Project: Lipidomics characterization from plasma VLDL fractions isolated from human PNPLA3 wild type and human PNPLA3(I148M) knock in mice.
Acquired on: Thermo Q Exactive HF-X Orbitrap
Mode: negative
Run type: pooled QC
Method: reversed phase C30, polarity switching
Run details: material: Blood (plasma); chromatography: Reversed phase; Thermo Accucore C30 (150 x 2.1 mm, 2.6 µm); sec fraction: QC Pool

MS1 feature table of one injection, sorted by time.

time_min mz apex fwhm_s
18.95 731.6204 3.4e4 7
18.95 671.5655 2.2e4 5
18.95 667.6269 2.1e4 2
18.95 332.9220 2.1e4 13
18.95 610.5680 2.4e4 12
18.95 237.0759 2.1e4 5
18.96 551.8829 2.6e4 14
18.96 645.5314 2.4e4 5
18.96 447.0642 2.4e4 23
18.96 545.4615 2.4e4 6
18.96 692.5258 2.1e4 9
18.96 807.4758 2.1e4 7
18.97 640.5783 3.9e4 16
18.97 544.4485 3.0e4 40
18.97 744.5346 2.5e4 4
18.97 384.3567 2.3e4 9
18.98 703.4648 3.2e4 27
18.98 835.5066 3.2e4 10
18.98 580.4616 2.8e4 168
18.98 371.0661 2.8e4 25
18.98 283.2645 2.4e4 9
18.98 300.0263 2.2e4 11
18.98 637.4815 2.1e4 5
18.98 584.5347 4.8e4 15
18.98 789.5192 3.7e4 6
18.98 771.5636 2.8e4 9
18.98 529.4475 2.7e4 3
18.99 637.5966 5.1e4 9
18.99 661.5270 5.1e4 11
18.99 662.5387 4.2e4 113
18.99 617.4987 4.0e4 29
18.99 690.5705 3.0e4 83
18.99 225.0252 2.3e4 4
18.99 314.0787 2.3e4 11
18.99 584.9164 2.1e4 12
18.99 215.1285 2.0e4 14
19.00 722.5327 3.3e4 75
19.00 702.6139 2.5e4 15
19.00 713.6203 2.5e4 21
19.01 639.5956 2.8e4 3
19.01 446.9994 2.4e4 8
19.01 545.5070 2.2e4 3
19.01 695.6397 2.1e4 6
19.02 498.9701 2.2e4 4
19.02 673.5844 4.5e4 80
19.02 633.5447 3.1e4 61
19.02 224.0276 2.8e4 7
19.02 591.5726 2.5e4 8
19.02 501.4157 2.5e4 22
19.02 332.9218 2.1e4 3
19.03 702.5865 2.1e4 7
19.04 539.8644 2.2e4 3
19.05 496.9732 2.7e4 13
19.06 497.4208 2.0e4 12
19.08 748.6162 2.5e4 3
19.08 489.9293 2.4e4 17
19.08 650.8418 2.4e4 13
19.08 302.5998 2.1e4 3
19.08 488.8613 2.1e4 5
19.08 654.8356 2.1e4 10
19.09 427.3794 3.1e4 59
19.09 639.5963 2.5e4 4
19.10 315.0924 2.1e4 7
19.11 692.7014 2.5e4 13
19.11 719.7295 2.2e4 12
19.12 587.5247 2.4e4 7
19.13 637.4822 2.0e4 6
19.14 610.5679 3.0e4 49
19.14 514.2845 2.9e4 24
19.14 438.9488 2.2e4 43
19.14 679.6612 2.2e4 5
19.15 861.5927 4.0e4 94
19.15 665.4676 2.2e4 9
19.16 431.0304 2.7e4 23
19.16 620.8743 2.6e4 12
19.16 374.9068 2.3e4 17
19.17 226.0071 2.7e4 44
19.17 479.4471 2.2e4 15
19.17 748.6165 2.1e4 6
19.17 569.4597 2.5e4 9
19.17 573.5373 2.1e4 12
19.17 539.4862 2.1e4 7
19.18 496.8496 2.7e4 24
19.18 621.5256 2.4e4 23
19.19 639.5963 2.8e4 8
19.19 558.8675 2.2e4 7
19.19 591.5727 2.2e4 11
19.20 721.5303 5.4e4 67
19.20 674.5777 4.7e4 121
19.20 691.5202 4.0e4 62
19.20 540.5086 3.3e4 353
19.20 771.5632 2.7e4 12
19.20 703.4647 2.7e4 8
19.20 451.4159 2.2e4 9
19.20 840.6219 3.4e4 81
19.20 562.4516 2.9e4 53
19.20 716.5025 2.5e4 5
19.20 214.5582 2.4e4 6
19.20 380.1596 2.2e4 5
19.21 582.9191 2.6e4 5
19.21 713.6201 2.6e4 14
19.21 767.5177 2.5e4 10
19.22 486.4236 2.6e4 17
19.22 588.4746 2.4e4 23
19.22 744.5349 2.4e4 8
19.22 692.5264 2.3e4 11
19.22 314.0787 2.2e4 15
19.23 511.4550 4.0e4 322
19.23 835.5069 2.8e4 12
19.23 655.1599 2.4e4 8
19.23 689.5595 2.3e4 10
19.24 702.6152 2.7e4 8
19.24 789.5188 2.6e4 8
19.24 264.0951 2.1e4 11
19.24 349.8749 2.1e4 3
19.25 551.8828 2.4e4 22
19.25 542.4871 2.1e4 10
19.26 605.5132 2.4e4 17
19.26 581.4574 2.4e4 11
19.27 695.6389 2.5e4 11
19.27 744.5958 2.3e4 3
19.28 691.5839 2.3e4 6
19.28 712.6366 2.2e4 6
19.28 650.8412 2.1e4 7
19.29 565.4628 2.8e4 14
19.29 201.1128 2.7e4 28
19.29 529.4477 2.4e4 18
19.29 503.4309 2.1e4 6
19.30 633.6199 2.1e4 6
19.31 229.0942 2.3e4 5
19.31 514.2844 2.2e4 8
19.31 237.0758 2.2e4 3
19.32 248.9882 3.8e4 15
19.32 651.6299 3.0e4 26
19.32 539.5320 2.9e4 8
19.32 264.0952 2.5e4 4
19.32 300.9122 2.3e4 12
19.32 525.5162 2.1e4 8
19.33 249.9701 3.7e4 18
19.33 249.0426 2.8e4 15
19.33 224.0276 2.4e4 14
19.33 584.9162 2.3e4 9
19.34 248.9021 3.4e4 23
19.34 733.7444 2.8e4 8
19.34 739.6649 2.7e4 6
19.34 328.9039 2.3e4 5
19.34 302.9850 2.3e4 3
19.35 249.0467 3.3e4 15
19.35 645.5318 2.6e4 13
19.35 441.4225 2.2e4 7
19.35 555.8768 2.1e4 3
19.36 214.5535 2.6e4 9
19.36 477.4083 2.2e4 19
19.36 249.9638 2.1e4 10
19.37 248.9003 2.9e4 12
19.37 507.4785 2.0e4 4
19.38 310.9023 2.9e4 6
19.38 638.5998 2.4e4 3
19.38 795.7817 2.3e4 5
19.39 623.6266 2.6e4 21
19.39 552.4301 2.4e4 5
19.40 526.8165 2.1e4 12
19.40 727.6467 2.1e4 7
19.41 598.5505 2.2e4 6
19.41 525.4521 2.2e4 15
19.42 612.5453 4.5e4 74
19.42 545.4609 2.7e4 15
19.42 737.7031 2.1e4 4
19.42 684.6056 3.9e4 86
19.42 661.5764 2.6e4 13
19.43 789.5190 3.3e4 10
19.43 692.5268 2.6e4 8
19.44 529.4478 2.8e4 18
19.44 542.4870 2.5e4 37
19.44 771.5633 2.4e4 5
19.44 488.9488 2.0e4 4
19.45 626.5814 2.9e4 31
19.45 835.5073 2.5e4 3
19.45 703.4650 2.1e4 7
19.45 581.5792 3.0e4 53
19.45 690.5688 2.9e4 4
19.45 455.4383 2.7e4 68
19.45 612.5661 2.6e4 8
19.45 501.4155 2.3e4 15
19.46 617.5245 4.0e4 77
19.46 503.4305 2.9e4 9
19.46 302.5982 2.1e4 12
19.47 462.8885 2.5e4 6
19.47 710.6489 2.4e4 13
19.48 701.6161 4.1e4 103
19.48 655.1600 2.1e4 8
19.49 584.5136 3.4e4 21
19.49 633.5443 2.3e4 14
19.50 601.5691 2.7e4 16
19.50 553.4260 2.1e4 3
19.51 652.8385 2.8e4 13
19.51 559.4935 2.3e4 15
19.51 479.4472 2.0e4 10
19.52 663.5515 2.7e4 34
19.53 567.5631 2.6e4 23
